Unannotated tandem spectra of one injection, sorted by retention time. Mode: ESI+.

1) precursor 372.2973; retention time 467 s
[[103.060, 33] [111.116, 35] [117.072, 28] [134.949, 28] [143.091, 42] [149.133, 38] [185.081, 35] [202.051, 30] [259.109, 27] [268.300, 52] [269.305, 40] [271.308, 32] [272.026, 28] [292.307, 33] [308.723, 28] [326.293, 100] [327.235, 32] [327.288, 29] [329.229, 32] [337.207, 34] [338.839, 33] [358.190, 27]]

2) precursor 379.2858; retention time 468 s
[[128.957, 34] [139.004, 36] [180.954, 56] [184.072, 44] [186.932, 34] [198.913, 32] [227.100, 36] [228.966, 44] [248.900, 35] [258.882, 38] [270.993, 32] [273.861, 32] [292.908, 45] [292.935, 34] [294.895, 41] [298.232, 32] [312.908, 60] [315.049, 45] [319.205, 96] [323.223, 34] [324.222, 32] [337.211, 100]]

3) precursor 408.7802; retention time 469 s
[[117.074, 20] [240.109, 16] [265.002, 16] [295.199, 15] [310.916, 16] [313.212, 40] [315.873, 19] [317.198, 22] [319.193, 44] [323.090, 17] [325.219, 16] [329.233, 17] [331.218, 43] [337.208, 100] [338.212, 46] [341.199, 15] [343.200, 24] [355.211, 20] [356.202, 15] [357.009, 16] [357.863, 16] [361.207, 20]]

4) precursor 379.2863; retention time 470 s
[[112.991, 28] [151.148, 24] [184.078, 28] [189.044, 25] [198.034, 37] [216.897, 35] [219.180, 37] [234.218, 31] [258.034, 31] [259.129, 38] [276.891, 40] [294.904, 25] [300.194, 25] [312.915, 28] [314.911, 25] [319.196, 87] [337.210, 100] [338.211, 25] [339.228, 25] [343.194, 39] [361.214, 32] [361.819, 25]]

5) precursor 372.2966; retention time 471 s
[[106.029, 16] [109.101, 19] [115.059, 19] [118.918, 17] [123.115, 18] [125.000, 23] [129.077, 18] [136.933, 19] [151.148, 18] [224.126, 21] [235.133, 20] [240.905, 22] [268.301, 100] [269.923, 24] [274.899, 20] [296.197, 17] [304.902, 23] [320.851, 16] [320.887, 18] [325.215, 19] [326.290, 24] [326.325, 23]]

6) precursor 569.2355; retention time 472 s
[[163.019, 7] [197.981, 6] [198.945, 7] [222.912, 11] [226.959, 8] [233.947, 10] [242.923, 6] [302.883, 6] [333.213, 6] [337.211, 8] [339.227, 9] [353.034, 6] [375.248, 6] [406.872, 8] [442.995, 9] [490.365, 6] [505.283, 5] [528.781, 7] [534.453, 6] [541.224, 7] [544.823, 7] [569.234, 100]]

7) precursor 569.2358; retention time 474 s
[[157.057, 5] [158.968, 7] [211.034, 6] [288.923, 6] [312.015, 7] [313.215, 6] [325.847, 7] [341.298, 6] [342.914, 6] [345.861, 6] [352.406, 6] [427.311, 7] [463.836, 8] [471.207, 6] [476.219, 6] [478.323, 6] [479.325, 7] [493.723, 6] [494.705, 6] [509.232, 7] [525.335, 7] [569.234, 100]]

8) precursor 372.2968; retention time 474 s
[[95.087, 18] [105.000, 14] [109.101, 24] [110.106, 10] [111.116, 16] [115.058, 12] [116.053, 26] [121.098, 10] [123.120, 11] [130.068, 10] [149.141, 20] [223.105, 10] [248.944, 11] [268.304, 100] [269.307, 13] [270.305, 11] [280.304, 18] [283.247, 20] [293.310, 18] [326.289, 36] [327.300, 12] [372.295, 13]]

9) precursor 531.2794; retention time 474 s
[[95.011, 9] [105.072, 14] [109.097, 7] [119.016, 7] [119.087, 100] [119.109, 7] [120.089, 11] [129.062, 9] [133.066, 20] [134.070, 6] [135.079, 10] [140.958, 7] [194.937, 6] [198.194, 6] [230.925, 7] [263.127, 11] [264.130, 8] [279.109, 7] [329.919, 7] [361.191, 6] [441.163, 7] [466.841, 6]]

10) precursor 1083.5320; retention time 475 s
[[105.109, 10] [204.084, 14] [209.047, 14] [482.262, 14] [495.263, 14] [502.071, 14] [553.262, 100] [554.266, 46] [554.345, 16] [555.263, 37] [556.278, 14] [573.366, 10] [728.516, 10] [743.558, 11] [745.513, 10] [783.608, 12] [805.525, 11] [808.595, 10] [837.571, 10] [867.660, 15] [950.777, 12] [987.496, 11]]

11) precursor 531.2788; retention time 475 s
[[91.057, 19] [97.026, 23] [112.043, 24] [119.086, 100] [120.091, 21] [126.052, 22] [131.063, 24] [133.063, 30] [134.067, 21] [184.073, 19] [252.255, 24] [262.923, 28] [263.132, 66] [264.128, 21] [264.973, 26] [303.170, 21] [317.172, 21] [319.185, 24] [350.097, 19] [360.855, 19] [404.856, 27] [529.400, 19]]

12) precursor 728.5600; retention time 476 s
[[146.983, 32] [147.981, 16] [184.075, 58] [307.303, 18] [308.296, 16] [337.279, 100] [338.281, 16] [339.285, 19] [340.288, 17] [390.272, 16] [449.748, 16] [523.481, 21] [545.467, 20] [546.463, 17] [553.248, 19] [587.537, 19] [589.562, 24] [590.542, 22] [590.575, 20] [669.455, 74] [670.457, 18] [685.514, 20]]

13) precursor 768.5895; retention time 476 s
[[141.046, 7] [164.010, 9] [184.075, 100] [185.080, 6] [186.085, 6] [330.303, 6] [341.317, 6] [450.293, 6] [553.256, 8] [554.264, 8] [563.563, 7] [565.795, 7] [603.527, 7] [613.419, 8] [627.533, 6] [628.566, 9] [669.456, 8] [708.517, 6] [709.514, 16] [710.524, 8] [766.565, 9] [768.596, 15]]

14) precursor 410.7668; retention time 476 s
[[162.945, 19] [179.975, 11] [214.923, 14] [292.901, 12] [295.205, 14] [319.217, 11] [320.199, 10] [321.215, 35] [322.226, 11] [331.216, 19] [333.236, 11] [337.208, 16] [339.225, 46] [340.220, 15] [343.197, 100] [344.195, 13] [345.208, 12] [346.215, 10] [361.207, 11] [365.246, 12] [372.282, 13] [381.780, 11]]

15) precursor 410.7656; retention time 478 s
[[184.954, 24] [206.053, 25] [233.941, 24] [240.927, 23] [241.972, 25] [253.106, 24] [323.219, 34] [329.858, 25] [331.204, 30] [337.209, 38] [339.221, 47] [341.254, 34] [343.199, 100] [344.198, 32] [345.188, 29] [345.220, 46] [349.226, 29] [352.879, 24] [357.227, 46] [361.208, 49] [362.213, 29] [392.778, 25]]

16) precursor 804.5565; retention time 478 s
[[95.100, 16] [109.103, 15] [145.100, 15] [146.990, 19] [184.073, 59] [266.283, 20] [269.077, 15] [305.288, 24] [309.272, 16] [434.882, 17] [464.462, 18] [465.451, 15] [526.322, 17] [600.485, 16] [621.492, 29] [658.221, 15] [670.445, 16] [745.476, 57] [746.488, 34] [749.508, 32] [782.566, 24] [804.550, 100]]

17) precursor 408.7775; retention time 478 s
[[123.042, 10] [125.001, 10] [171.041, 10] [184.073, 11] [194.943, 13] [221.233, 11] [264.269, 13] [285.169, 10] [289.136, 9] [295.197, 19] [311.165, 12] [314.213, 11] [323.244, 10] [331.220, 33] [332.217, 21] [343.198, 100] [344.201, 19] [345.212, 12] [356.911, 10] [361.210, 28] [367.200, 14] [371.177, 9]]

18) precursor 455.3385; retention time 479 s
[[147.118, 81] [158.936, 24] [181.032, 25] [184.070, 27] [228.082, 28] [237.096, 23] [245.068, 22] [252.932, 25] [254.926, 24] [261.035, 22] [264.270, 31] [271.980, 27] [272.930, 22] [319.206, 23] [322.861, 23] [331.216, 52] [339.229, 42] [340.240, 32] [343.201, 24] [345.199, 26] [362.914, 25] [455.336, 100]]

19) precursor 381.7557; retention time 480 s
[[105.068, 26] [133.097, 41] [147.120, 100] [148.124, 46] [201.166, 22] [206.931, 21] [224.054, 17] [246.950, 22] [278.907, 18] [285.180, 30] [300.198, 28] [302.973, 21] [309.902, 22] [311.147, 16] [313.204, 16] [325.226, 16] [331.227, 25] [337.220, 17] [343.201, 21] [374.959, 19] [376.919, 19] [380.238, 25]]

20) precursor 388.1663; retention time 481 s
[[147.117, 100] [148.125, 13] [161.135, 20] [189.167, 30] [210.970, 14] [237.117, 12] [281.081, 12] [285.177, 13] [295.200, 28] [296.211, 14] [298.944, 14] [303.195, 14] [313.211, 20] [321.210, 13] [345.209, 12] [355.037, 13] [356.128, 23] [363.219, 18] [365.147, 14] [365.231, 14] [374.146, 14] [376.657, 14]]

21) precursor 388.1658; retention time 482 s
[[147.119, 84] [161.129, 22] [162.948, 20] [189.165, 16] [236.083, 20] [259.109, 17] [268.963, 21] [281.839, 18] [285.328, 17] [296.303, 19] [299.154, 20] [303.174, 18] [307.001, 31] [313.209, 29] [322.093, 23] [331.224, 16] [337.210, 20] [345.211, 100] [346.883, 19] [363.220, 35] [364.222, 20] [365.227, 20]]

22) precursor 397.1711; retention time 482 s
[[91.059, 38] [117.074, 33] [146.964, 29] [147.116, 73] [161.130, 27] [179.981, 28] [189.163, 34] [232.934, 27] [239.945, 28] [295.203, 38] [313.206, 42] [315.226, 27] [321.215, 52] [322.213, 39] [331.213, 39] [338.890, 27] [339.223, 100] [340.228, 27] [356.139, 37] [357.217, 32] [365.148, 59] [374.150, 40]]

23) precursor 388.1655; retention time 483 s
[[121.105, 33] [157.015, 27] [184.071, 29] [189.170, 32] [229.084, 32] [267.170, 33] [277.154, 30] [295.201, 30] [303.182, 30] [313.204, 37] [315.247, 38] [319.199, 59] [331.073, 33] [331.218, 37] [332.219, 36] [337.209, 47] [345.216, 100] [346.214, 50] [349.011, 42] [363.217, 29] [363.230, 44] [365.163, 32]]

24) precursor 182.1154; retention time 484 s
[[97.992, 54] [107.083, 33] [111.080, 51] [113.962, 14] [116.932, 37] [121.109, 41] [125.095, 44] [132.963, 44] [134.943, 100] [135.945, 68] [163.968, 68] [176.976, 47]]

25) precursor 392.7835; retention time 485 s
[[140.144, 32] [149.021, 52] [195.087, 30] [253.154, 31] [267.171, 45] [277.154, 33] [285.175, 30] [286.174, 46] [295.197, 38] [303.189, 100] [304.192, 45] [305.194, 35] [313.207, 89] [321.199, 36] [331.220, 40] [337.199, 39] [339.226, 73] [345.213, 43] [357.232, 31] [370.291, 35] [371.226, 51] [391.242, 33]]

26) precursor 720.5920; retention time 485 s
[[184.075, 100] [185.076, 6] [478.327, 8] [577.521, 16] [578.531, 12]]

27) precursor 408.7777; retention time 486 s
[[104.112, 10] [184.076, 20] [216.004, 11] [253.099, 12] [258.047, 11] [280.234, 11] [285.166, 11] [295.194, 26] [300.180, 11] [313.210, 26] [331.221, 19] [334.854, 11] [339.227, 12] [342.251, 11] [343.198, 100] [344.204, 35] [358.246, 13] [361.211, 20] [367.192, 12] [376.738, 11] [380.879, 11] [401.276, 11]]

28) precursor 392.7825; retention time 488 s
[[95.087, 24] [136.935, 23] [151.148, 24] [181.029, 29] [254.142, 27] [262.732, 24] [267.163, 29] [270.227, 26] [285.174, 50] [295.194, 64] [303.187, 57] [313.205, 100] [314.209, 31] [319.205, 38] [322.222, 26] [331.218, 45] [337.205, 29] [338.214, 31] [339.219, 39] [349.211, 25] [357.231, 25] [371.280, 25]]

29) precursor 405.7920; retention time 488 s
[[184.074, 100] [239.240, 27] [251.118, 22] [261.167, 20] [264.901, 24] [270.165, 21] [274.174, 26] [274.893, 22] [277.154, 23] [292.903, 31] [295.198, 23] [313.204, 39] [319.195, 35] [321.208, 27] [331.221, 55] [337.208, 27] [343.205, 60] [355.206, 21] [371.065, 20] [383.061, 23] [403.311, 27] [403.767, 24]]

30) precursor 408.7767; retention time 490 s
[[163.019, 26] [164.104, 29] [175.117, 27] [184.075, 43] [185.079, 24] [188.919, 24] [201.175, 26] [250.180, 96] [262.256, 23] [267.176, 23] [280.971, 27] [283.144, 27] [295.209, 29] [313.210, 88] [331.214, 24] [339.227, 59] [340.221, 27] [343.197, 100] [361.210, 56] [362.236, 25] [367.902, 28] [384.226, 25]]

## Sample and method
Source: Homo sapiens
MS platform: maXis
Run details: method: Bruker maXis qTOF, positive mode, LC-MS/MS; clinical group: cystic fibrosis; extract: ethyl acetate then methanol; material: sputum
Project: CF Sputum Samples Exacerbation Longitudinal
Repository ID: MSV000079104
